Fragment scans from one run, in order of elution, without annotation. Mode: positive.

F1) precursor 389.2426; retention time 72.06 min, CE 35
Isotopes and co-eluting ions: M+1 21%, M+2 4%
1. [130.0089,12%]
2. [158.9929,19%]
3. [196.1259,41%]
4. [225.1458,19%]
5. [260.2542,32%]
6. [323.2575,19%]
7. [354.3061,10%]
8. [361.4077,20%]
9. [371.4358,30%]
10. [372.3688,100%]

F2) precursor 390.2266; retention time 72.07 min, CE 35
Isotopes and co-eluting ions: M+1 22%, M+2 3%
1. [113.9530,5%]
2. [141.9717,10%]
3. [160.0233,100%]
4. [160.9756,16%]
5. [184.0575,6%]
6. [372.2781,5%]
7. [373.2789,11%]
8. [374.3509,3%]

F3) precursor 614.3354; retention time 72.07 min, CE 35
1. [290.3132,15%]
2. [295.0721,16%]
3. [409.1622,16%]
4. [549.7901,28%]
5. [553.2426,20%]
6. [568.2452,16%]
7. [577.6616,18%]
8. [595.4832,100%]
9. [596.3365,73%]
10. [597.4081,18%]

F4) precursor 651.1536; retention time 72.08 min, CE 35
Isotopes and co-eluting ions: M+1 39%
1. [271.1388,100%]
2. [433.1400,5%]
3. [475.2615,3%]
4. [509.5038,2%]
5. [519.2143,55%]
6. [565.3150,4%]
7. [607.3602,10%]
8. [622.4152,2%]
9. [632.5969,10%]
10. [633.4863,29%]

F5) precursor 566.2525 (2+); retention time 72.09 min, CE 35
1. [271.0276,24%]
2. [272.1555,15%]
3. [401.2406,18%]
4. [404.3988,17%]
5. [419.2821,28%]
6. [491.4865,17%]
7. [492.8150,16%]
8. [547.5659,18%]
9. [548.3763,100%]
10. [557.4268,16%]

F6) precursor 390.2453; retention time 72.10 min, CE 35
1. [114.0096,5%]
2. [142.0290,11%]
3. [159.9679,100%]
4. [183.9960,7%]
5. [196.0688,4%]
6. [372.1566,12%]
7. [373.2721,6%]

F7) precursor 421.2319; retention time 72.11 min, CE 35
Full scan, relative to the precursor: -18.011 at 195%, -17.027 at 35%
1. [225.1570,8%]
2. [252.9807,6%]
3. [279.1440,14%]
4. [375.2688,6%]
5. [385.2723,15%]
6. [386.3976,8%]
7. [393.3936,10%]
8. [403.2109,100%]
9. [404.3242,11%]
10. [411.8951,4%]

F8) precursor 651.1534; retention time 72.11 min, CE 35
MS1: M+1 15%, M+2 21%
1. [271.1418,100%]
2. [403.1939,3%]
3. [433.1487,6%]
4. [475.2482,5%]
5. [519.1826,68%]
6. [565.3002,5%]
7. [607.0766,6%]
8. [618.9810,3%]
9. [632.4210,7%]
10. [633.4067,32%]

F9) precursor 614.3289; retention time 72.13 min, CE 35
1. [438.9763,25%]
2. [535.7542,25%]
3. [541.0161,33%]
4. [567.7855,22%]
5. [578.5264,31%]
6. [581.5167,25%]
7. [583.7179,25%]
8. [594.9232,22%]
9. [595.5777,42%]
10. [596.4296,100%]

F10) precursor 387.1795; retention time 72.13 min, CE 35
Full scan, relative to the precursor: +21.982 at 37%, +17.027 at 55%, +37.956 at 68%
1. [119.0557,32%]
2. [126.9928,42%]
3. [249.1369,37%]
4. [258.2278,70%]
5. [263.1358,72%]
6. [265.1832,34%]
7. [281.1453,100%]
8. [368.2939,36%]
9. [369.2847,82%]
10. [370.4062,35%]

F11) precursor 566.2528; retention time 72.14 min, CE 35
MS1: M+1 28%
1. [271.1053,20%]
2. [272.1949,23%]
3. [404.2197,21%]
4. [419.3417,33%]
5. [491.3530,19%]
6. [492.5864,17%]
7. [501.9194,17%]
8. [547.6617,44%]
9. [548.3864,100%]
10. [556.6863,20%]

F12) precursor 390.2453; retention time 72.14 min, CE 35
1. [114.0274,5%]
2. [142.0132,11%]
3. [160.0056,100%]
4. [184.0433,7%]
5. [196.0500,2%]
6. [372.3026,8%]
7. [373.3590,4%]

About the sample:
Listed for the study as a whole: Petroselinum crispum, blank sample
Acquired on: LTQ-FT (Thermo Fisher Scientific)
Sample: treatment: cultivation shelf grown; cultivar: Paramount; tissue: root; organism: Petroselinum crispum
Title: LC-MS analysis of parsley
